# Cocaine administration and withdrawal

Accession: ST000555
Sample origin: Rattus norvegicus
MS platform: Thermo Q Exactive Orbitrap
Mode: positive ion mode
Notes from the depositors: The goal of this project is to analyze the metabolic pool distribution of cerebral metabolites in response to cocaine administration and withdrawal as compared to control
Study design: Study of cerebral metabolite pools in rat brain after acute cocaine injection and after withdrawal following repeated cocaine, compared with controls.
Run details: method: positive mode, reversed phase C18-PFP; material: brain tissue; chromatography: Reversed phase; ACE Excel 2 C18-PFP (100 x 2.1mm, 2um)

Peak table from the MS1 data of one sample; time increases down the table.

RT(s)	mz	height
194	902.1	4.7e5
194	601.8	2.7e5
194	90.1	8.2e5
194	236.1	2.5e5
194	762.9	2.8e5
194	785.4	2.2e5
195	763.3	2.2e5
196	719.0	4.2e5
196	898.4	4.2e5
196	223.0	3.1e5
196	994.5	2.0e5
196	206.2	1.6e5
198	192.1	3.1e5
198	564.3	3.1e5
199	741.1	4.2e5
201	752.9	1.6e5
201	151.2	1.5e6
201	782.5	2.1e5
203	896.5	1.8e5
203	839.1	1.6e5
204	313.3	2.2e5
204	608.3	2.2e5
204	760.2	1.8e5
205	816.9	1.6e5
205	817.7	2.9e5
205	96.0	1.7e5
206	204.1	4.3e5
206	247.2	2.1e5
206	263.9	1.8e5
207	470.0	4.1e5
207	453.4	4.0e5
208	871.5	5.0e5
208	697.3	2.6e5
208	871.1	4.1e5
208	335.2	1.7e5
210	199.0	3.1e6
210	182.2	2.6e6
210	197.4	1.3e6
210	737.8	4.1e5
210	708.5	3.2e5
210	361.8	3.1e5
210	204.2	2.8e5
210	167.2	2.6e5
210	382.8	2.5e5
210	270.1	2.2e5
210	767.4	2.0e5
210	595.9	2.0e5
210	597.9	1.8e5
210	383.9	1.6e5
210	198.0	1.1e7
210	181.2	9.5e6
210	180.2	1.6e6
210	203.1	7.1e5
210	360.5	7.0e5
210	135.2	4.4e5
210	737.3	4.3e5
210	377.9	2.9e5
210	377.2	2.9e5
210	151.2	2.8e5
210	596.9	2.4e5
210	594.9	2.2e5
210	632.7	2.0e5
210	378.9	1.9e5
210	603.9	1.6e5
210	134.2	1.6e5
211	849.9	6.9e5
211	850.5	3.2e5
213	357.2	2.9e5
214	389.3	1.7e5
217	379.3	4.5e5
218	829.0	1.7e5
221	401.3	3.7e5
223	901.8	2.9e5
223	280.3	1.7e5
224	150.1	6.7e6
224	151.2	1.5e6
224	299.0	7.5e5
224	167.0	6.6e5
224	182.0	4.3e5
224	300.0	3.6e5
224	423.3	2.3e5
224	168.0	1.6e5
224	172.2	1.6e5
225	378.0	2.0e5
226	180.1	7.4e5
226	163.2	2.3e5
228	445.4	3.9e5
228	96.2	1.8e5
229	848.9	1.6e5
229	243.1	4.8e5
230	171.2	1.8e6
231	467.5	3.6e5
234	319.0	7.1e5
234	603.0	5.4e5
234	301.2	5.4e5
234	604.0	4.9e5
234	302.1	3.8e5
234	320.0	3.4e5
234	489.4	2.8e5
234	300.3	2.4e5
234	602.1	2.4e5
234	318.1	2.2e5
234	624.9	1.6e5
234	196.0	2.5e5
238	533.3	2.8e5
239	533.6	2.5e5
241	555.5	3.1e5
242	366.3	1.5e6
243	577.4	2.5e5
243	768.7	1.7e5
244	951.7	1.7e5
244	957.4	1.8e5
247	621.5	1.5e5
248	139.2	2.0e6
248	212.1	5.3e5
248	195.2	2.3e5
248	213.0	1.6e5
248	211.4	1.5e5
248	846.5	1.6e5
249	840.8	2.4e5
249	908.2	2.4e5
249	813.0	1.6e5
250	96.8	9.2e5
250	449.8	1.7e5
252	464.5	2.4e5
252	810.8	1.9e5
253	806.2	1.9e5
253	939.9	2.1e5
253	811.8	1.6e5
253	938.8	1.6e5
253	927.9	1.5e5
254	479.3	2.3e5
254	939.5	1.9e5
254	870.3	4.0e5
255	933.2	3.5e5
255	864.7	2.5e5
255	869.8	1.7e5
255	932.5	6.6e5
255	493.9	2.3e5
257	508.5	2.5e5
258	917.0	2.7e5
258	523.2	2.2e5
258	972.2	9.8e5
258	966.6	7.2e5
259	977.8	1.0e6
259	538.0	2.6e5
259	979.2	2.1e5
259	96.0	1.6e5
259	161.1	1.9e5
261	552.6	2.8e5
261	116.2	1.7e5
262	567.2	2.3e5
263	582.0	1.8e5
264	596.6	2.4e5
265	920.0	4.9e5
265	909.6	4.1e5
265	977.0	2.2e5
265	611.3	1.9e5
265	982.0	1.6e5
265	920.6	5.8e5
265	914.7	4.2e5
265	909.4	3.3e5
266	908.8	1.7e5
267	485.0	2.0e5
267	982.7	3.9e5
267	976.6	1.8e5
268	496.0	1.9e5
269	507.0	1.6e5
270	797.8	1.7e5
271	242.0	2.8e6
271	225.2	9.3e5
271	256.1	2.2e5
271	256.8	1.9e5
271	540.1	1.9e5
272	226.1	1.3e6
272	227.1	4.9e5
272	209.2	4.1e5
272	199.2	3.3e5
272	551.1	2.2e5
273	562.1	2.5e5
274	573.2	1.9e5
274	584.2	2.1e5
275	895.1	2.6e5
275	889.6	2.0e5
275	595.1	1.7e5
276	606.2	1.6e5
279	223.0	2.2e5
280	550.3	1.9e5
280	558.9	2.0e5
281	567.8	2.0e5
282	585.5	3.0e5
282	576.6	2.7e5
282	594.2	2.6e5
283	603.0	1.9e5
283	611.8	2.4e5
283	603.4	1.8e5
283	620.7	1.8e5
284	256.0	7.7e5
284	239.2	2.8e5
284	629.5	2.2e5
